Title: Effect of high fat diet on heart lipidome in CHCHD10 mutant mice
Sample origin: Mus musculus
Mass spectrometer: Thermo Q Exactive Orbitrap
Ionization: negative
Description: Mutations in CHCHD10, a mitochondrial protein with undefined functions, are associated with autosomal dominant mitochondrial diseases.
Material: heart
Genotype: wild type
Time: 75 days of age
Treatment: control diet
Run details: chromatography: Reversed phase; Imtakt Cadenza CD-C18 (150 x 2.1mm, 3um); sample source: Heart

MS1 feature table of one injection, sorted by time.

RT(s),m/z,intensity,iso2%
979,805.5253,1.8e5,-
979,249.9778,1.1e5,-
979,1557.0929,9.2e4,-
979,900.5289,8.5e4,-
979,951.5247,8.3e4,-
979,650.9489,8.0e4,-
979,294.1786,8.0e4,-
979,713.4949,7.1e4,-
980,1553.1268,5.7e5,52
980,832.5438,3.0e5,-
980,831.5272,1.9e5,-
980,877.5284,1.8e5,-
980,1453.0905,1.7e5,60
980,1473.0800,1.6e5,45
980,906.6157,1.1e5,-
980,1571.1206,9.0e4,-
980,945.5121,7.4e4,-
980,732.4974,7.0e4,-
980,848.5808,6.3e4,-
980,1467.1230,6.1e4,-
981,883.5389,3.9e5,-
981,799.5388,2.0e5,-
981,1579.1456,1.6e5,69
981,1518.1209,1.2e5,69
981,690.0041,1.1e5,-
981,740.5000,7.8e4,-
981,888.6456,7.4e4,-
983,720.4970,1.3e5,-
983,806.5344,1.2e5,-
984,1559.0759,4.0e5,37
984,809.5188,3.7e5,-
984,1541.0670,1.3e5,-
984,848.5444,1.1e5,-
984,932.5027,9.6e4,-
984,895.4982,6.3e4,-
985,918.4791,3.7e5,-
985,810.5260,3.5e5,-
985,311.1685,3.3e5,-
985,919.5048,3.1e5,-
985,231.9312,3.0e5,-
985,872.4860,2.8e5,-
985,325.1840,2.7e5,-
985,748.4992,2.3e5,-
985,774.5378,1.7e5,-
985,892.4881,1.5e5,-
985,938.4563,9.0e4,-
985,265.1475,7.6e4,-
986,924.4982,3.3e5,28
986,691.0012,2.8e5,-
986,979.4516,2.8e5,-
986,339.1996,2.3e5,-
986,893.4935,1.5e5,-
986,934.4555,1.1e5,-
986,634.8810,9.4e4,-
987,208.6348,3.7e5,-
987,874.5558,1.3e5,-
987,936.4541,1.2e5,-
987,975.4565,1.1e5,-
987,793.5336,1.1e5,-
988,1572.1669,2.4e5,-
988,799.6282,1.7e5,-
988,208.8856,1.6e5,-
988,873.4879,1.4e5,-
988,208.7600,9.2e4,-
988,810.5659,8.9e4,-
990,1529.1266,4.6e5,38
990,747.4967,4.1e5,-
990,1573.1708,4.0e5,-
990,1566.0725,2.8e5,48
990,215.0094,2.5e5,-
990,716.5265,1.4e5,-
991,781.6304,4.5e5,-
991,845.5553,2.5e5,-
991,207.6353,1.6e5,-
992,1558.1008,4.2e5,63
992,859.5160,1.5e5,-
993,1564.1973,4.7e5,-
993,956.5187,2.7e5,-
993,910.5202,2.1e5,-
993,892.5702,1.6e5,-
994,206.6429,6.7e5,-
994,825.9366,3.3e5,-
994,878.5318,2.7e5,-
994,723.4963,2.7e5,-
994,206.8937,2.6e5,-
994,722.6128,2.5e5,-
994,206.7684,1.6e5,-
994,827.2009,1.4e5,-
995,759.5182,3.9e5,-
995,1366.9765,2.3e5,-
998,213.8258,2.3e5,-
1000,920.5662,6.0e5,-
1000,864.5762,5.0e5,-
1000,221.6408,3.9e5,-
1001,1265.9812,5.0e5,-
1001,869.5661,3.6e5,-
1002,221.5153,1.3e5,-
1003,732.4960,6.3e5,-
1004,921.5682,3.2e5,-
1006,842.5471,4.6e5,-
1006,892.4656,3.9e5,-
1006,865.5780,3.2e5,-
1006,205.1476,2.3e5,-
1007,825.5047,3.6e5,-
1007,219.2808,7.3e4,-
1008,832.5493,3.4e5,-
1009,1596.0979,6.4e5,-
1009,998.6871,4.2e5,-
1009,208.7341,1.1e5,-
1011,758.5129,5.5e5,85
1011,918.4820,2.6e5,-
1011,200.9509,7.8e4,-
1012,851.5203,2.4e5,-
1014,585.3286,5.4e5,-
1014,586.3310,3.4e5,-
1014,787.9521,2.5e5,-
1014,200.9547,9.1e4,-
1016,1573.1004,5.7e5,-
1016,900.5746,5.0e5,-
1016,775.5481,4.3e5,-
1016,772.5293,3.0e5,-
1016,825.5397,2.9e5,-
1016,932.5193,2.8e5,-
1016,200.8937,1.9e5,-
1016,587.3259,1.1e5,-
1016,208.6441,8.6e4,-
1017,200.6426,4.0e5,-
1017,1511.0330,2.6e5,-
1017,1584.1192,2.5e5,-
1017,200.7681,8.4e4,-
1018,720.4981,4.6e5,-
1018,694.9933,2.3e5,-
1018,803.1476,1.9e5,-
1019,1537.0521,6.5e5,56
1019,1568.0912,4.5e5,-
1020,1579.0906,5.3e5,-
1020,215.3905,6.2e4,-
1022,816.5096,4.4e5,-
1022,890.5937,3.7e5,-
1022,1529.0763,1.6e5,-
1022,748.0515,1.1e5,-
1023,929.5363,4.2e5,-
1023,878.5534,3.8e5,-
1023,1595.1109,3.0e5,-
1023,1512.0348,1.9e5,-
1023,207.1468,1.7e5,-
1023,877.4774,1.4e5,-
1024,1559.0463,2.5e5,-
1024,207.3977,6.1e4,-
1025,821.5512,2.1e5,-
1025,833.5129,1.5e5,-
1026,867.5858,2.0e5,-
1026,928.5692,1.8e5,-
1026,849.5488,1.6e5,-
1026,822.5663,1.5e5,-
1026,880.5524,1.3e5,-
1027,958.5334,1.8e5,-
1027,847.4422,1.7e5,-
1027,817.5123,1.5e5,-
1027,964.5504,1.4e5,-
1027,839.5544,1.3e5,-
1028,1266.9827,1.4e5,-
1030,873.5501,2.4e5,-
1030,1578.0639,1.2e5,-
1030,1219.7658,9.2e4,-
1030,918.4818,8.6e4,-
1030,913.5472,8.2e4,-
1031,953.5366,2.1e5,-
1031,894.5457,2.0e5,-
1031,873.5003,1.1e5,-
1031,859.5266,1.0e5,-
1031,882.5254,9.9e4,-
1032,840.5758,5.9e5,14
1032,975.6890,1.1e5,-
1032,939.5407,8.2e4,-
1032,632.8849,7.2e4,-
1033,689.5583,1.2e5,-
1033,690.0047,1.1e5,-
1033,265.1478,7.7e4,-
1034,688.4926,5.0e5,16
1034,899.5652,3.3e5,-
1034,1496.0684,2.2e5,-
1034,808.5499,2.0e5,-
1034,823.4861,1.7e5,-
1034,1487.0313,1.2e5,-
1034,817.5706,1.1e5,-
1035,1478.0220,4.8e5,45
1035,1530.0900,4.2e5,-
1035,816.5449,3.6e5,-
1035,1523.0874,3.2e5,-
1035,1528.0352,3.0e5,-
1035,801.5041,2.2e5,-
1035,974.6846,2.0e5,-
1035,1502.0193,1.7e5,-
1035,823.5488,1.7e5,-
1035,1580.1028,1.6e5,-
1035,868.4654,1.4e5,-
1035,822.4727,1.3e5,-
1035,874.4846,1.1e5,-
1035,837.4992,1.0e5,-
1037,708.4976,3.0e5,-
1037,1555.0883,2.1e5,-
1037,918.5867,1.7e5,-
1037,1597.1033,1.4e5,-
1037,931.5885,1.1e5,-
1037,925.5925,9.3e4,-
1037,938.5386,8.5e4,-
1038,696.4968,1.8e5,-
1038,967.0177,1.2e5,-
1039,1522.0828,3.3e5,-
1039,1581.1090,2.1e5,65
1039,297.1526,1.4e5,-
1039,988.5520,1.1e5,-
1039,868.5614,9.5e4,-
1039,1526.0279,8.9e4,-
1039,806.5332,7.9e4,-
1039,734.5384,6.3e4,-
1040,904.6086,4.9e5,25
1040,744.5636,3.7e5,-
1040,1554.0541,3.7e5,-
1040,1466.9694,1.8e5,-
1040,1513.0471,1.7e5,-
1040,213.1465,1.6e5,-
1040,930.5847,1.5e5,-
1040,1571.0876,1.3e5,-
1040,213.3975,5.9e4,-
1041,894.4818,2.4e5,-
1041,1533.0710,1.9e5,-
1041,982.5351,1.5e5,-
1041,763.9603,8.7e4,-
1042,578.5128,1.8e5,-
1042,951.6078,1.3e5,-
1043,561.5227,4.6e5,-
1043,827.5201,2.8e5,-
1043,1598.1120,2.0e5,-
1043,848.4852,2.0e5,-
1043,1552.0389,1.4e5,-
1043,765.0736,7.4e4,-
1043,201.6902,6.6e4,-
1045,1517.1302,3.6e5,65
1045,865.5904,3.3e5,-
1045,1550.1083,3.0e5,-
1045,849.4972,2.1e5,-
1045,814.5948,2.0e5,-
1045,734.5119,1.5e5,-
1045,900.4984,1.4e5,-
1045,737.5846,1.3e5,-
1045,937.5435,1.2e5,-
1046,1576.1240,1.6e5,-
1046,947.5820,1.5e5,-
1046,793.6093,1.0e5,-
1047,799.5543,2.5e5,-
1047,751.5383,1.5e5,-
1047,832.5879,1.2e5,-
1047,1594.1365,1.1e5,-
1047,787.5723,1.0e5,-
1047,1563.1689,1.0e5,-
1048,1530.0858,4.4e5,-
1048,800.5352,3.5e5,-
1048,554.4786,2.6e5,-
1048,895.5820,1.8e5,-
1048,954.0097,1.3e5,-
1048,807.5184,1.2e5,-
1048,898.5721,1.1e5,-
1048,695.9953,1.0e5,-
1048,221.8941,6.6e4,-
1049,955.5534,6.1e5,16
1049,845.5670,3.4e5,-
1049,946.5792,2.3e5,-
1049,760.5514,1.5e5,-
1050,1595.1465,1.5e5,-
1050,923.5796,1.4e5,-
1050,571.4692,1.3e5,-
1050,1569.1211,7.8e4,-
1050,930.6225,7.2e4,-
1050,1533.0970,6.5e4,-
1052,848.5815,6.6e5,-
1052,776.5485,5.4e5,-
1052,908.5644,2.3e5,-
1052,249.9777,1.4e5,-
1052,773.6073,1.3e5,-
1052,1233.7829,8.6e4,-
1053,1275.7538,1.5e5,-
1053,946.0118,9.6e4,-
1053,650.9487,7.1e4,-
1054,782.4957,3.8e5,-
1054,858.5221,1.7e5,-
1054,473.2820,1.2e5,-
1054,870.5550,9.0e4,-
1054,737.5560,8.7e4,-
1055,882.4879,2.5e5,-
1055,982.6933,2.1e5,-
1055,1506.0846,1.6e5,-
1055,1259.7990,9.5e4,-
1055,780.5529,8.7e4,-
1056,866.5929,6.0e5,21
1056,1538.0952,5.5e5,51
1056,831.4858,3.6e5,-
1056,1536.0415,2.6e5,-
1056,844.4867,2.3e5,-
1056,818.5809,2.0e5,-
1056,801.5669,1.2e5,-
1056,233.1542,1.1e5,-
1056,602.8911,1.1e5,-
1057,1512.0464,6.0e5,-
1057,938.5414,2.5e5,-
1057,1542.0942,2.2e5,-
1057,860.4997,1.9e5,-
1057,1249.7802,1.9e5,-
1057,894.4424,1.7e5,-
1057,294.1787,6.4e4,-
1058,933.5993,4.4e5,-
1058,846.4374,3.4e5,-
1058,1505.0749,2.6e5,-
1058,736.5523,2.2e5,-
1058,1510.0248,1.9e5,-
1060,830.4764,6.0e5,-
1060,747.0547,5.7e5,-
1060,876.4729,5.5e5,-
1060,933.4470,5.4e5,-
1060,325.1843,4.7e5,-
1060,745.9895,4.1e5,-
1060,787.5953,4.0e5,-
1060,849.5629,3.7e5,-
1060,1537.0458,3.6e5,-
1060,1554.0861,2.5e5,-
1060,634.8818,2.2e5,-
1060,924.3952,1.8e5,-
1060,232.3640,1.1e5,-
1060,265.1475,5.5e4,-
1061,1504.0714,1.6e5,-
1061,570.4663,9.8e4,-
1062,215.0094,2.5e5,-
1062,327.2326,2.0e5,-
1062,232.3696,1.1e5,-
1062,632.8849,1.0e5,-
1062,231.5019,6.1e4,-
1063,802.5334,4.0e5,-
1063,339.1995,3.7e5,-
1063,1544.0312,2.2e5,-
1064,1233.7825,5.6e5,29
1065,311.1686,4.2e5,-
1065,231.9313,3.2e5,-
1065,808.5123,2.0e5,-
1066,1514.0567,5.6e5,-
1066,293.1758,4.6e5,-
1066,1542.0272,4.4e5,-
1066,902.4859,2.8e5,-
1066,959.6153,2.4e5,-
1066,856.4926,2.4e5,-
1066,762.5666,2.4e5,-
1066,236.1052,1.8e5,-
1066,1561.0697,1.7e5,-
1066,211.8248,6.7e4,-
1068,857.5010,3.7e5,-
1068,1516.0853,2.0e5,-
1068,959.4614,1.6e5,-
1068,794.5349,1.6e5,-
1068,870.5031,1.1e5,-
1068,221.1541,1.0e5,-
1069,1541.1130,2.6e5,-
1069,752.5246,2.6e5,-
1069,1567.1266,2.4e5,-
1069,1568.0461,2.3e5,-
1069,908.5044,2.2e5,-
1070,842.5917,4.6e5,-
1070,823.5516,3.2e5,-
1070,824.5487,2.9e5,-
1070,875.5654,2.4e5,-
1071,735.5182,1.3e5,-
1072,722.5141,4.1e5,-
1072,864.6124,2.8e5,-
1072,821.5820,1.1e5,-
1074,879.2803,4.6e5,-
1074,1366.9765,2.2e5,-
1074,219.5276,1.6e5,-
1076,219.9013,5.6e5,-
1076,879.7100,4.7e5,-
1076,879.4555,2.7e5,-
1076,219.7758,2.1e5,-
1076,921.5999,2.0e5,-
1076,1026.5249,2.0e5,-
1077,1008.5508,4.8e5,-
1077,1019.6704,1.5e5,-
1078,930.5605,2.8e5,-
1079,1583.1206,6.2e5,23
1079,878.7327,3.6e5,-
1079,879.2606,3.1e5,-
1079,1574.1177,1.9e5,-
1079,220.1522,1.3e5,-
1080,897.5892,4.4e5,-
1080,962.5545,4.3e5,-
1080,734.5114,1.9e5,-
1080,1083.5708,1.6e5,-
1081,776.5540,6.5e5,-
1081,832.5121,3.8e5,-
1081,673.4810,2.7e5,-
1081,824.5823,1.7e5,-
1081,955.5507,1.1e5,-
1083,640.6248,3.3e5,-
